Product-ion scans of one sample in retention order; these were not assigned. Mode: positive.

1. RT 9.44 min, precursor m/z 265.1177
147.1512   0.128 / 219.1843   0.120 / 223.1025   0.060 / 237.0856   0.061 / 247.2863   1.000

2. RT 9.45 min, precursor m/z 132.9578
87.1203   0.125 / 88.0858   0.060 / 88.9400   1.000 / 90.0394   0.042 / 100.9886   0.633 / 105.0553   0.192

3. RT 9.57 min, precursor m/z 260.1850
85.0536   0.719 / 99.0910   0.101 / 201.0967   1.000

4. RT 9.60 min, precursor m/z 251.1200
190.9510   0.048 / 204.9626   0.063 / 206.9776   0.052 / 218.9843   0.141 / 222.9949   1.000 / 233.1277   0.105

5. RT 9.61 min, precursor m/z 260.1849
85.0230   0.733 / 99.1121   0.104 / 201.0384   1.000

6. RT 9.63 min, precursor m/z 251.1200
191.0007   0.052 / 204.9609   0.053 / 207.0309   0.048 / 219.0123   0.143 / 223.0218   1.000 / 233.1055   0.110

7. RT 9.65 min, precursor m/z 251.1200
190.9644   0.052 / 205.0313   0.051 / 207.0612   0.059 / 208.9857   0.041 / 219.0748   0.139 / 223.0477   1.000 / 233.1548   0.106

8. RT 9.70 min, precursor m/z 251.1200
191.0303   0.055 / 204.9861   0.046 / 207.0427   0.052 / 219.0237   0.141 / 222.9869   1.000 / 233.1422   0.104

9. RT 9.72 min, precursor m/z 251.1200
190.9570   0.045 / 204.9605   0.052 / 207.0045   0.050 / 218.9806   0.151 / 223.0136   1.000 / 233.1131   0.114

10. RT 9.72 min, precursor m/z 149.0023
107.0805   0.105 / 117.0187   0.266 / 121.0405   1.000 / 131.0125   0.053

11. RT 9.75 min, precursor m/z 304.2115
103.0757   0.133 / 125.1023   0.392 / 143.1524   0.223 / 144.1313   0.093 / 145.0768   0.938 / 227.1343   0.665 / 245.1408   1.000 / 286.2026   0.041

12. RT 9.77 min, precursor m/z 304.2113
103.0993   0.130 / 125.1380   0.407 / 143.1343   0.242 / 144.1427   0.109 / 145.0642   0.938 / 227.1501   0.710 / 245.1673   1.000 / 286.1520   0.048

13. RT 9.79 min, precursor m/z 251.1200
190.9585   0.046 / 205.0042   0.048 / 207.0404   0.052 / 218.9893   0.152 / 223.0351   1.000 / 233.1139   0.106

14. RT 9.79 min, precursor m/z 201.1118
111.0849   0.281 / 129.0464   0.858 / 147.0459   0.071 / 154.9955   0.044 / 169.0085   0.126 / 173.0852   0.068 / 183.0712   1.000

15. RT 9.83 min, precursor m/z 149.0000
107.0777   0.106 / 117.0167   0.305 / 120.9986   1.000 / 131.0845   0.069

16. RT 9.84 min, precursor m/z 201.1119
101.1317   0.042 / 111.0848   0.256 / 129.0796   0.895 / 147.0841   0.062 / 155.0590   0.047 / 169.0323   0.106 / 173.0710   0.058 / 183.1234   1.000

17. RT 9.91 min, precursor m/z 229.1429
111.1351   0.073 / 129.1037   0.372 / 141.1594   0.051 / 147.0466   0.450 / 193.1365   0.115 / 197.0610   0.070 / 201.0956   0.055 / 211.1464   1.000

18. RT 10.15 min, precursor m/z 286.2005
85.0378   0.458 / 97.1365   0.068 / 125.1040   0.104 / 227.1198   1.000

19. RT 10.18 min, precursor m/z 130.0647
74.0727   0.311 / 84.0989   1.000 / 85.0591   0.056 / 86.1230   0.103 / 87.0740   0.155 / 99.1157   0.048 / 101.1266   0.052 / 113.1364   0.088

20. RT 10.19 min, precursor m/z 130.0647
74.0625   0.312 / 84.0892   1.000 / 85.0497   0.054 / 87.0010   0.269 / 99.0517   0.075 / 101.1335   0.087 / 103.1048   0.183

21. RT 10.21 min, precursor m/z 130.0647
84.0377   1.000 / 85.1108   0.112 / 87.0125   0.262 / 88.0009   0.094 / 99.0533   0.094 / 101.0937   0.069 / 102.1246   0.351 / 103.0635   0.053 / 113.0812   0.196

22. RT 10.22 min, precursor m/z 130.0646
84.1053   1.000 / 86.0602   0.107 / 87.0692   0.240 / 88.1209   0.152 / 102.1238   0.338 / 103.1118   0.065

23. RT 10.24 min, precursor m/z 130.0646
84.0552   1.000 / 85.0753   0.079 / 86.0264   0.116 / 87.0558   0.310 / 98.0819   0.152 / 99.0920   0.102 / 101.0222   0.042 / 102.0772   0.443 / 113.0675   0.179

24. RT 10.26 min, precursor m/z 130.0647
56.0265   0.040 / 74.0665   0.331 / 84.1097   1.000 / 85.0962   0.088 / 86.0911   0.083 / 87.0186   0.262 / 88.1098   0.151 / 101.1005   0.040 / 102.1331   0.337 / 112.1127   0.127

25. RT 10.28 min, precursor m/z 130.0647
74.0744   0.418 / 84.0964   1.000 / 87.0691   0.272 / 88.0871   0.195 / 99.0986   0.113 / 102.1361   0.260 / 112.1237   0.222

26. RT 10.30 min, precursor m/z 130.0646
74.0485   0.316 / 84.0800   1.000 / 87.0206   0.254 / 88.0974   0.125 / 99.1190   0.054 / 102.1276   0.348 / 112.1254   0.142 / 113.0782   0.129

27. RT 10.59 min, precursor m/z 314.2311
135.1339   0.149 / 153.1639   0.212 / 255.2316   1.000

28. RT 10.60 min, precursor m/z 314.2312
135.1503   0.164 / 153.1536   0.215 / 255.2149   1.000

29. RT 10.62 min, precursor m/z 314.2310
135.1436   0.146 / 153.1295   0.209 / 255.2152   1.000

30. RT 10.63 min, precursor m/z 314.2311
135.1004   0.138 / 153.1478   0.214 / 255.1935   1.000

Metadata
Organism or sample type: Homo sapiens
Instrument: LTQ Orbitrap Velos (Thermo Scientific)
Preparation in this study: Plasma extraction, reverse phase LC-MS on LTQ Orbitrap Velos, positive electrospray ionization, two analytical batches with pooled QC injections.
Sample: material: maternal plasma
Study: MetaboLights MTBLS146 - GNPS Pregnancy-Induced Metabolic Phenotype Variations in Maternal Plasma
